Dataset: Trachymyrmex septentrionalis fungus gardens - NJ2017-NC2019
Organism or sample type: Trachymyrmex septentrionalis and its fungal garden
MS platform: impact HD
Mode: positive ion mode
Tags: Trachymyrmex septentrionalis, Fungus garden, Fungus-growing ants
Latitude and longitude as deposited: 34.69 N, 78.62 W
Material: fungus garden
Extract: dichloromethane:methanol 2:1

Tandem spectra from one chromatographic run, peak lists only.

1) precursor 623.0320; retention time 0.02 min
[269.9240] 0.039
[287.9370] 0.040
[289.9312] 0.056
[290.9167] 0.037
[329.9492] 0.038
[331.9444] 0.093
[351.9512] 0.072
[353.9458] 0.041
[393.9648] 0.179
[413.9713] 0.121
[415.9661] 0.116
[455.9825] 0.170
[457.9810] 0.053
[475.9897] 0.187
[477.9856] 0.353
[540.0039] 0.869
[541.0076] 0.084
[558.0165] 0.287
[623.0316] 1.000

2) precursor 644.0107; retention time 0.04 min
[582.0124] 0.072
[602.0239] 0.335
[603.0238] 0.074
[644.0103] 1.000

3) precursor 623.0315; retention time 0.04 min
[289.9316] 0.049
[331.9452] 0.097
[351.9525] 0.066
[393.9636] 0.172
[413.9706] 0.111
[415.9666] 0.104
[455.9818] 0.154
[457.9792] 0.047
[475.9893] 0.189
[477.9855] 0.298
[478.9869] 0.042
[540.0038] 0.792
[541.0059] 0.087
[558.0145] 0.253
[623.0314] 1.000

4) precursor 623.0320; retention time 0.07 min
[289.9314] 0.052
[290.9159] 0.041
[331.9442] 0.095
[351.9511] 0.064
[393.9640] 0.163
[413.9710] 0.117
[415.9670] 0.110
[455.9820] 0.159
[457.9790] 0.057
[475.9896] 0.169
[477.9854] 0.296
[540.0040] 0.826
[541.0079] 0.095
[558.0143] 0.229
[623.0314] 1.000

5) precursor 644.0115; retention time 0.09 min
[455.9924] 0.051
[518.0014] 0.108
[538.0051] 0.056
[542.0048] 0.052
[602.0225] 0.268
[603.0134] 0.078
[644.0099] 1.000

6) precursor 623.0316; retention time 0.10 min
[287.9340] 0.037
[289.9326] 0.043
[331.9441] 0.100
[351.9504] 0.055
[393.9643] 0.184
[395.9605] 0.037
[413.9709] 0.116
[415.9662] 0.116
[455.9837] 0.167
[457.9802] 0.060
[475.9899] 0.174
[477.9857] 0.325
[478.9815] 0.046
[540.0033] 0.864
[541.0085] 0.094
[558.0160] 0.263
[623.0316] 1.000

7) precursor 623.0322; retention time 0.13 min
[269.9243] 0.043
[289.9314] 0.048
[331.9451] 0.091
[351.9521] 0.074
[353.9470] 0.044
[393.9633] 0.188
[413.9713] 0.120
[415.9660] 0.121
[455.9825] 0.163
[457.9783] 0.050
[475.9900] 0.199
[477.9861] 0.322
[540.0042] 0.810
[541.0070] 0.090
[558.0151] 0.288
[559.0170] 0.039
[623.0317] 1.000

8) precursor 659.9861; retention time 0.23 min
[96.8933] 0.063
[112.8677] 0.374
[114.8671] 0.144
[175.0384] 0.191
[187.0392] 0.052
[191.0156] 0.037
[203.0364] 0.124
[222.9448] 0.038
[237.0209] 0.037
[239.9229] 0.042
[246.7711] 0.042
[256.9875] 0.042
[268.9720] 0.036
[278.9553] 0.042
[278.9771] 0.051
[290.9532] 0.046
[296.0557] 0.036
[354.7838] 0.044
[365.0972] 1.000
[366.1019] 0.189
[378.9969] 0.047
[381.0688] 0.103
[382.0825] 0.039
[404.0595] 0.039
[439.0141] 0.045
[441.0200] 0.052
[461.0052] 0.119
[463.9903] 0.039

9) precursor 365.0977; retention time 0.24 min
[112.8693] 0.017
[138.9988] 0.013
[157.0121] 0.032
[171.0427] 0.030
[175.0374] 0.356
[185.0240] 0.012
[187.0386] 0.046
[193.0377] 0.014
[203.0349] 0.399
[204.0384] 0.026
[211.0067] 0.018
[211.0489] 0.028
[213.0013] 0.013
[215.0356] 0.034
[217.0504] 0.020
[229.0166] 0.020
[235.0506] 0.040
[249.0675] 0.023
[327.1032] 0.083
[328.1088] 0.017
[329.1020] 0.029
[365.0974] 1.000

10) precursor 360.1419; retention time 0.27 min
[72.9956] 0.052
[81.0023] 0.148
[84.9975] 1.000
[91.0102] 0.058
[96.9995] 0.498
[99.0150] 0.106
[109.0006] 0.201
[118.0597] 0.157
[124.0127] 0.065
[127.0142] 0.688
[141.0043] 0.057
[145.0260] 0.674
[156.0183] 0.060
[157.0115] 0.072
[161.0079] 0.060
[161.0332] 0.058
[163.0391] 0.169
[164.9637] 0.049
[170.9529] 0.052
[171.0397] 0.157
[175.0309] 0.060
[176.0408] 0.080
[187.0320] 0.071
[189.0387] 0.055
[191.0053] 0.055
[193.0301] 0.056
[198.0242] 0.065
[205.0527] 0.100
[209.0189] 0.059
[210.0201] 0.054
[211.0077] 0.052
[211.0508] 0.048
[237.0158] 0.055
[237.0392] 0.053
[323.1178] 0.056
[327.0958] 0.058

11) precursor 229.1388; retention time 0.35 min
[70.0325] 0.156
[82.0379] 0.037
[84.0496] 0.140
[96.0515] 0.075
[98.0288] 0.038
[114.0312] 0.041
[114.0630] 0.070
[116.0427] 0.055
[138.0327] 0.035
[140.0450] 0.041
[142.0630] 0.807
[143.0682] 0.044
[154.0641] 0.035
[170.0580] 0.037
[229.1388] 1.000

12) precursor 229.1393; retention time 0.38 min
[70.0321] 0.198
[95.0182] 0.044
[96.0519] 0.048
[114.0273] 0.041
[114.0638] 0.062
[124.0513] 0.061
[142.0624] 1.000
[143.0669] 0.044
[152.0132] 0.051
[170.0605] 0.064
[229.1392] 0.861

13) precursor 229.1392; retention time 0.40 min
[70.0322] 0.278
[91.0250] 0.053
[109.0365] 0.072
[114.0296] 0.107
[114.0632] 0.096
[116.0427] 0.082
[117.0468] 0.037
[124.0514] 0.083
[142.0632] 0.879
[170.0608] 0.048
[229.1386] 1.000

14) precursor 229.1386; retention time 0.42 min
[70.0323] 0.181
[98.0327] 0.092
[114.0271] 0.130
[114.0650] 0.057
[142.0625] 0.964
[143.0661] 0.095
[170.0581] 0.052
[229.1385] 1.000

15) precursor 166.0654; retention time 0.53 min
[77.0063] 0.054
[91.0249] 0.101
[93.0407] 0.079
[103.0262] 0.876
[104.0297] 0.062
[118.0374] 0.038
[120.0547] 1.000
[121.0578] 0.098

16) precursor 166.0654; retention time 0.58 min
[77.0062] 0.042
[79.0233] 0.071
[84.9290] 0.106
[91.0252] 0.105
[93.0407] 0.068
[103.0257] 0.865
[104.0297] 0.075
[120.0547] 1.000
[121.0579] 0.069

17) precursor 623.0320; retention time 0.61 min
[125.9661] 0.046
[269.9252] 0.038
[287.9362] 0.044
[289.9320] 0.063
[290.9174] 0.041
[291.9274] 0.040
[331.9435] 0.101
[333.9407] 0.044
[351.9524] 0.080
[353.9483] 0.052
[373.9588] 0.050
[393.9649] 0.213
[395.9609] 0.042
[413.9708] 0.130
[415.9669] 0.127
[455.9842] 0.189
[457.9781] 0.061
[475.9898] 0.204
[477.9860] 0.359
[540.0042] 0.892
[541.0078] 0.126
[558.0150] 0.297
[559.0170] 0.039
[623.0319] 1.000

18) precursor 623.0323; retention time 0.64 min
[269.9242] 0.039
[287.9354] 0.046
[289.9324] 0.070
[329.9492] 0.037
[331.9450] 0.101
[333.9418] 0.037
[351.9518] 0.085
[353.9462] 0.050
[373.9557] 0.043
[393.9642] 0.205
[395.9583] 0.038
[413.9719] 0.124
[415.9665] 0.132
[455.9830] 0.156
[457.9785] 0.056
[475.9892] 0.209
[477.9858] 0.321
[478.9850] 0.041
[540.0035] 0.871
[541.0049] 0.111
[558.0140] 0.282
[559.0173] 0.037
[623.0320] 1.000

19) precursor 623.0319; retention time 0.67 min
[269.9244] 0.038
[289.9318] 0.063
[290.9149] 0.044
[331.9445] 0.100
[351.9517] 0.062
[353.9475] 0.041
[373.9567] 0.046
[393.9642] 0.184
[413.9712] 0.135
[415.9665] 0.131
[455.9829] 0.172
[457.9792] 0.052
[475.9899] 0.198
[477.9854] 0.337
[540.0042] 0.814
[541.0076] 0.092
[558.0145] 0.278
[623.0314] 1.000

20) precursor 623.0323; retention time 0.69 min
[125.9665] 0.040
[269.9262] 0.051
[289.9326] 0.064
[290.9171] 0.042
[291.9277] 0.046
[311.9371] 0.036
[331.9443] 0.114
[333.9399] 0.039
[351.9516] 0.093
[353.9476] 0.050
[393.9639] 0.205
[395.9608] 0.040
[413.9714] 0.136
[415.9674] 0.129
[455.9834] 0.178
[457.9782] 0.065
[475.9906] 0.201
[477.9853] 0.340
[540.0042] 0.938
[541.0054] 0.087
[558.0159] 0.295
[623.0320] 1.000

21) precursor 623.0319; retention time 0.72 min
[125.9662] 0.037
[269.9232] 0.044
[289.9306] 0.071
[290.9159] 0.037
[331.9442] 0.109
[351.9512] 0.073
[353.9471] 0.043
[373.9569] 0.047
[393.9644] 0.197
[395.9598] 0.040
[413.9708] 0.121
[415.9669] 0.116
[455.9826] 0.173
[457.9796] 0.054
[475.9903] 0.170
[477.9859] 0.335
[540.0042] 0.885
[541.0070] 0.090
[558.0151] 0.268
[623.0317] 1.000

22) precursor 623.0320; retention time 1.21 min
[269.9247] 0.039
[287.9352] 0.036
[289.9322] 0.057
[331.9447] 0.107
[351.9513] 0.056
[373.9566] 0.037
[393.9639] 0.169
[413.9707] 0.115
[415.9670] 0.117
[455.9829] 0.175
[457.9770] 0.041
[475.9904] 0.175
[477.9854] 0.316
[478.9785] 0.040
[540.0036] 0.809
[541.0078] 0.085
[558.0152] 0.267
[623.0308] 1.000

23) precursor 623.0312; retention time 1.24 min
[125.9663] 0.037
[269.9245] 0.047
[289.9315] 0.064
[290.9155] 0.046
[329.9490] 0.042
[331.9432] 0.115
[333.9396] 0.045
[351.9514] 0.073
[353.9482] 0.044
[373.9574] 0.040
[393.9640] 0.215
[395.9590] 0.038
[413.9723] 0.119
[415.9657] 0.122
[455.9838] 0.181
[457.9788] 0.059
[475.9900] 0.202
[477.9861] 0.344
[478.9827] 0.037
[540.0039] 0.882
[541.0071] 0.094
[558.0145] 0.290
[623.0325] 1.000

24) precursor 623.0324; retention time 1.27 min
[289.9316] 0.055
[331.9441] 0.094
[351.9519] 0.077
[393.9638] 0.171
[395.9593] 0.037
[413.9715] 0.130
[415.9668] 0.121
[455.9833] 0.175
[457.9783] 0.056
[475.9884] 0.181
[477.9861] 0.327
[540.0046] 0.859
[541.0079] 0.098
[558.0148] 0.282
[559.0180] 0.035
[623.0322] 1.000

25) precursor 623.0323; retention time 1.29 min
[269.9248] 0.044
[287.9370] 0.042
[289.9317] 0.082
[329.9482] 0.040
[331.9443] 0.118
[333.9399] 0.036
[351.9503] 0.074
[353.9474] 0.055
[393.9626] 0.217
[395.9595] 0.037
[413.9702] 0.136
[415.9655] 0.130
[455.9823] 0.189
[457.9784] 0.057
[475.9899] 0.224
[477.9850] 0.366
[478.9837] 0.041
[540.0045] 0.900
[541.0061] 0.095
[558.0151] 0.316
[559.0198] 0.045
[623.0313] 1.000

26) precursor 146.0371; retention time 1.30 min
[77.0068] 0.088
[91.0255] 0.110
[104.0210] 0.053
[117.0301] 0.089
[118.0381] 0.106
[128.0266] 0.132
[146.0368] 1.000

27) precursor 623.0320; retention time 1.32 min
[287.9348] 0.047
[289.9323] 0.062
[331.9446] 0.114
[351.9516] 0.063
[393.9630] 0.200
[395.9583] 0.044
[413.9702] 0.144
[415.9661] 0.138
[455.9832] 0.154
[457.9791] 0.060
[475.9896] 0.204
[477.9856] 0.356
[478.9852] 0.037
[540.0042] 0.904
[541.0055] 0.088
[558.0156] 0.293
[623.0321] 1.000

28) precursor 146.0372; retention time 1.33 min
[91.0255] 0.172
[117.0323] 0.069
[118.0381] 0.110
[121.9932] 0.080
[128.0263] 0.082
[129.0309] 0.050
[146.0365] 1.000

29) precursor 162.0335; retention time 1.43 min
[89.0088] 0.195
[94.0341] 0.047
[116.0228] 0.411
[117.0269] 0.036
[120.0176] 0.054
[144.0196] 0.289
[162.0335] 1.000

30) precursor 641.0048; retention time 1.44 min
[602.0220] 1.000
